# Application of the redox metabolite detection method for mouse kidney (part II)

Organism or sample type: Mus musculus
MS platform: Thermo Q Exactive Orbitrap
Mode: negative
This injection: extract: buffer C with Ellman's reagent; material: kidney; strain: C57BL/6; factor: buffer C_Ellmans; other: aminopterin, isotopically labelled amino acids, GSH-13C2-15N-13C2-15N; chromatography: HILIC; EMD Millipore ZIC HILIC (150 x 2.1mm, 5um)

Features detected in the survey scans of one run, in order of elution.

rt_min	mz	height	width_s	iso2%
1.90	290.990	1.8e5	9	-
1.90	391.249	1.8e5	6	-
1.90	319.228	1.7e5	4	-
1.92	249.186	3.0e5	8	-
1.92	268.236	2.0e5	7	-
1.92	437.012	1.7e5	8	-
1.92	391.024	1.3e6	8	42
1.92	324.091	9.4e5	8	-
1.92	524.299	7.2e5	14	-
1.92	297.244	6.0e5	10	-
1.92	235.170	5.5e5	7	-
1.92	765.572	4.0e5	55	-
1.92	377.009	4.0e5	8	-
1.92	274.001	3.7e5	5	-
1.92	317.990	3.2e5	8	-
1.92	308.268	3.0e5	12	-
1.92	177.092	2.9e5	10	-
1.92	349.009	2.7e5	12	-
1.92	362.107	2.6e5	4	-
1.92	336.091	2.5e5	14	-
1.92	315.290	2.4e5	13	-
1.92	276.987	2.2e5	4	-
1.92	239.202	2.2e5	4	-
1.92	129.056	1.9e5	6	-
1.92	379.217	1.8e5	3	-
1.92	378.139	1.6e5	3	-
1.94	275.008	8.6e5	7	-
1.94	291.003	8.4e5	9	-
1.94	278.221	8.2e5	9	-
1.94	248.080	2.5e5	6	-
1.95	152.989	9.4e5	13	-
1.95	352.971	8.0e5	5	-
1.95	644.295	6.2e5	11	-
1.95	239.060	5.9e5	15	-
1.95	338.107	5.7e5	8	-
1.95	381.012	5.7e5	9	-
1.95	295.228	4.7e5	6	-
1.95	332.006	4.5e5	8	-
1.95	422.966	4.5e5	8	-
1.95	440.953	4.2e5	10	-
1.95	485.681	4.0e5	8	-
1.95	168.082	3.8e5	39	-
1.95	241.181	3.7e5	14	-
1.95	299.202	3.5e5	8	-
1.95	568.269	3.1e5	10	-
1.95	269.212	2.9e5	12	-
1.95	280.101	2.9e5	7	-
1.95	350.985	2.6e5	9	-
1.95	483.273	2.6e5	6	-
1.95	291.124	2.4e5	7	-
1.95	196.984	2.3e5	32	-
1.95	461.682	2.0e5	7	-
1.95	537.507	1.9e5	4	-
1.95	275.979	1.7e5	6	-
1.95	545.271	1.4e5	12	-
1.95	323.223	1.4e5	4	-
1.95	265.217	1.4e5	9	-
1.95	371.292	1.3e5	3	-
1.95	336.001	1.2e5	7	-
1.95	278.086	1.2e5	7	-
1.96	265.157	2.9e5	7	-
1.96	221.155	2.3e5	5	-
1.96	294.207	1.9e5	9	-
1.97	621.307	6.9e5	12	-
1.97	271.228	6.7e5	10	-
1.97	285.222	3.5e5	13	-
1.97	456.973	2.5e5	9	-
1.97	313.239	2.5e5	8	-
1.97	474.690	2.4e5	4	-
1.97	816.544	2.2e5	6	-
1.97	334.993	1.8e5	10	-
1.97	224.002	1.6e5	4	-
1.97	292.006	1.4e5	4	-
1.97	615.461	1.3e5	6	-
1.99	169.992	9.5e5	12	-
1.99	197.155	7.4e5	10	-
1.99	544.268	5.6e5	12	-
1.99	354.102	5.5e5	6	-
1.99	343.261	5.3e5	9	-
1.99	233.155	4.6e5	9	-
1.99	385.224	4.5e5	10	-
1.99	314.951	4.5e5	9	-
1.99	322.076	4.2e5	8	-
1.99	268.065	3.6e5	5	-
1.99	300.994	3.6e5	8	-
1.99	254.176	2.9e5	10	-
1.99	266.140	2.9e5	8	-
1.99	348.149	2.8e5	4	-
1.99	195.139	2.6e5	10	-
1.99	256.192	2.2e5	4	-
1.99	608.358	2.2e5	3	-
1.99	215.165	2.2e5	13	-
1.99	349.977	2.2e5	6	-
1.99	473.682	2.2e5	6	-
1.99	243.196	2.1e5	9	-
1.99	847.596	2.1e5	29	-
1.99	302.991	2.1e5	7	-
1.99	528.273	1.9e5	6	-
1.99	453.007	1.9e5	4	-
1.99	639.900	1.8e5	7	-
1.99	377.070	1.8e5	7	-
1.99	280.059	1.7e5	12	-
1.99	80.965	1.7e5	7	-
1.99	273.478	1.6e5	5	-
1.99	277.181	1.6e5	7	-
1.99	251.129	1.5e5	3	-
1.99	352.086	1.3e5	6	-
1.99	266.049	1.3e5	4	-
1.99	316.949	1.2e5	10	-
1.99	239.129	1.2e5	9	-
1.99	395.165	1.2e5	4	-
1.99	645.301	1.2e5	13	-
1.99	594.342	9.9e4	10	-
2.01	614.458	2.0e5	19	-
2.02	240.160	5.1e5	9	-
2.02	228.160	4.8e5	7	-
2.02	595.290	3.1e5	12	-
2.02	330.135	2.8e5	3	-
2.02	612.391	2.5e5	19	-
2.02	213.150	2.3e5	12	-
2.02	117.019	2.1e5	60	-
2.02	255.160	2.1e5	9	-
2.02	261.150	1.6e5	13	-
2.02	838.566	1.5e5	10	-
2.02	296.187	1.2e5	6	-
2.02	356.118	1.2e5	10	-
2.02	221.075	1.2e5	5	-
2.02	475.191	1.2e5	5	-
2.02	569.273	1.1e5	10	-
2.04	525.282	8.1e5	14	-
2.04	238.145	3.7e5	9	-
2.04	508.327	1.4e5	12	-
2.04	213.103	4.8e5	10	-
2.04	270.171	3.6e5	9	-
2.04	183.139	3.5e5	10	-
2.04	210.041	3.4e5	12	-
2.04	226.181	2.5e5	25	-
2.04	252.160	1.6e5	13	-
2.04	181.124	1.5e5	9	-
2.04	144.975	1.4e5	6	-
2.04	135.030	1.2e5	6	-
2.04	260.096	1.2e5	4	-
2.04	514.374	1.1e5	6	-
2.04	303.010	1.0e5	7	-
2.04	498.262	1.0e5	12	-
2.04	428.217	1.0e5	7	-
2.06	571.290	6.5e5	13	-
2.06	369.221	1.5e5	10	-
2.07	185.155	6.0e5	13	-
2.07	486.344	4.2e5	17	-
2.07	371.208	3.8e5	9	-
2.07	464.315	3.7e5	16	-
2.07	457.235	3.1e5	16	-
2.07	496.268	2.1e5	13	-
2.07	300.935	2.1e5	8	-
2.07	261.007	1.9e5	7	-
2.07	601.327	1.8e5	13	-
2.07	488.360	1.8e5	15	-
2.07	526.284	1.7e5	7	-
2.07	224.129	1.5e5	10	-
2.07	318.039	1.3e5	10	-
2.07	315.229	1.1e5	7	-
2.07	619.318	1.1e5	4	-
2.07	376.973	1.1e5	9	-
2.09	478.294	1.1e6	15	-
2.09	476.279	7.2e5	13	-
2.09	151.040	4.5e5	22	-
2.09	187.134	3.2e5	7	-
2.09	427.213	2.8e5	9	-
2.09	272.187	2.7e5	9	-
2.09	434.239	2.6e5	13	-
2.09	598.373	2.3e5	12	-
2.09	602.310	2.3e5	10	-
2.09	227.148	1.9e5	7	-
2.09	253.144	1.8e5	13	-
2.09	450.263	1.7e5	10	-
2.09	238.054	1.5e5	9	-
2.09	522.357	1.5e5	15	-
2.09	481.235	1.5e5	13	-
2.09	250.145	1.4e5	15	-
2.09	340.086	1.3e5	3	-
2.09	236.078	1.3e5	6	-
2.09	229.018	1.3e5	9	-
2.09	349.002	1.2e5	9	-
2.09	610.375	1.2e5	13	-
2.09	84.842	1.0e5	12	-
2.11	462.299	3.5e5	14	-
2.11	616.474	3.2e5	34	-
2.11	411.242	2.0e5	6	-
2.11	169.123	1.1e6	9	-
2.11	494.325	6.5e5	12	-
2.11	436.284	5.7e5	13	-
2.11	239.165	5.6e5	12	-
2.11	606.342	5.2e5	14	-
2.11	438.271	4.3e5	12	-
2.11	316.042	4.0e5	7	-
2.11	484.328	3.6e5	15	-
2.11	150.056	3.4e5	10	-
2.11	167.108	3.1e5	9	-
2.11	372.070	2.4e5	8	-
